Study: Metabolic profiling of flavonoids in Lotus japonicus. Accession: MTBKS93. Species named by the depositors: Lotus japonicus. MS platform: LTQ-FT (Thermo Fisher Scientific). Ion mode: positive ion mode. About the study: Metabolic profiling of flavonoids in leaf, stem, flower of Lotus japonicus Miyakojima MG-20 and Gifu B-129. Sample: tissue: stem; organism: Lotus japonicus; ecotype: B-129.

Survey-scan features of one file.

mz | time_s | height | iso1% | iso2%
1027.4708 | 2585 | 1.4e4 | 34 | -
235.1803 | 2586 | 2.3e4 | - | -
1013.4553 | 2586 | 1.9e4 | - | -
522.2908 | 2587 | 1.5e4 | 24 | -
527.2462 | 2587 | 1.2e4 | 32 | -
585.2878 | 2589 | 3.6e4 | 33 | -
545.2954 | 2589 | 1.9e4 | 31 | -
580.3325 | 2589 | 1.7e4 | 27 | -
304.6406 | 2589 | 1.0e4 | - | -
804.3852 | 2590 | 2.0e4 | 32 | -
787.3590 | 2590 | 1.9e4 | 42 | -
309.9975 | 2591 | 2.3e4 | - | -
809.3408 | 2591 | 1.3e4 | 43 | -
688.2418 | 2592 | 2.1e4 | 42 | -
1026.4675 | 2593 | 2.5e4 | - | -
405.4586 | 2595 | 8.3e3 | - | -
308.0005 | 2596 | 2.3e4 | - | -
609.2672 | 2596 | 1.7e4 | - | -
611.2870 | 2597 | 1.1e4 | - | -
449.1077 | 2598 | 1.2e4 | - | -
452.2406 | 2599 | 2.4e4 | 21 | -
477.1026 | 2599 | 9.3e3 | - | -
249.2058 | 2600 | 1.6e4 | - | -
491.2849 | 2602 | 9.8e3 | - | -
1002.4009 | 2602 | 9.0e3 | 40 | -
271.1878 | 2604 | 3.2e4 | - | -
513.2667 | 2605 | 1.4e4 | - | -
311.9946 | 2606 | 8.5e3 | - | -
235.1803 | 2607 | 2.8e4 | 18 | -
714.2235 | 2609 | 2.9e4 | 53 | 11
719.1789 | 2609 | 1.7e4 | 38 | -
697.1970 | 2609 | 1.4e4 | 40 | -
463.1233 | 2610 | 2.3e4 | 29 | -
1213.4517 | 2610 | 1.0e4 | 63 | -
304.6402 | 2611 | 9.1e3 | 41 | -
596.0735 | 2611 | 9.0e3 | - | -
510.1605 | 2612 | 2.3e4 | 30 | -
481.2042 | 2612 | 1.7e4 | - | -
1002.2863 | 2612 | 1.6e4 | - | -
1101.4062 | 2612 | 1.2e4 | 50 | -
459.2151 | 2612 | 1.0e4 | 25 | -
924.3995 | 2612 | 9.0e3 | - | -
1007.2417 | 2613 | 2.5e4 | 46 | 17
922.3540 | 2613 | 1.2e4 | 39 | -
515.1067 | 2613 | 1.0e4 | - | -
588.0796 | 2613 | 1.0e4 | - | -
1113.5434 | 2613 | 9.6e3 | 53 | -
493.1340 | 2614 | 1.3e4 | 31 | -
1423.6355 | 2615 | 2.1e4 | 78 | 26
516.1191 | 2615 | 1.8e4 | - | -
973.3016 | 2615 | 1.2e4 | - | -
1003.2899 | 2615 | 1.0e4 | - | -
436.2904 | 2616 | 3.6e4 | 25 | -
837.5200 | 2616 | 1.3e4 | 55 | -
712.3218 | 2616 | 1.1e4 | 72 | -
401.2533 | 2616 | 1.0e4 | - | -
933.3721 | 2616 | 9.2e3 | 57 | -
377.0413 | 2616 | 8.2e3 | - | -
249.2058 | 2617 | 1.8e4 | - | -
441.2391 | 2617 | 1.1e4 | - | -
503.2461 | 2618 | 1.4e4 | - | -
235.1803 | 2619 | 3.0e4 | 14 | -
487.2148 | 2620 | 2.8e4 | 23 | -
482.2595 | 2620 | 2.1e4 | 24 | -
977.2313 | 2620 | 1.4e4 | 36 | -
447.2224 | 2620 | 1.2e4 | 29 | -
972.2755 | 2620 | 9.3e3 | - | -
498.2907 | 2620 | 8.9e3 | - | -
609.1810 | 2621 | 2.5e4 | 34 | -
1071.3954 | 2621 | 9.1e3 | 86 | -
947.2205 | 2622 | 2.0e4 | 56 | 15
517.2641 | 2622 | 1.0e4 | - | -
1121.5279 | 2623 | 1.8e4 | 55 | 23
1227.4662 | 2623 | 1.6e4 | 77 | -
942.2650 | 2623 | 1.4e4 | 61 | -
560.7875 | 2623 | 1.2e4 | 66 | -
959.5200 | 2624 | 1.9e4 | 59 | -
249.2058 | 2624 | 1.7e4 | - | -
1143.5538 | 2625 | 1.8e4 | 70 | 32
973.4992 | 2626 | 9.7e3 | 55 | -
249.2058 | 2628 | 2.0e4 | - | -
892.3965 | 2628 | 1.5e4 | 57 | -
841.2544 | 2630 | 1.3e4 | 50 | -
271.1878 | 2631 | 3.5e4 | 11 | -
309.9975 | 2631 | 2.3e4 | - | -
549.2009 | 2631 | 8.7e3 | 25 | -
445.2431 | 2632 | 9.2e3 | - | -
1213.4500 | 2634 | 8.7e3 | 60 | -
249.2057 | 2638 | 1.5e4 | 22 | -
405.2078 | 2638 | 9.5e3 | - | -
802.2911 | 2638 | 8.7e3 | - | -
235.1802 | 2639 | 2.8e4 | 19 | -
767.2542 | 2641 | 1.7e4 | 42 | -
449.1009 | 2641 | 1.3e4 | 23 | -
249.2058 | 2644 | 1.8e4 | - | -
903.2543 | 2645 | 1.7e4 | 47 | 19
565.1887 | 2645 | 1.7e4 | 34 | -
309.9975 | 2647 | 2.2e4 | - | -
481.2043 | 2648 | 2.1e4 | 24 | -
1241.4816 | 2648 | 1.9e4 | 60 | -
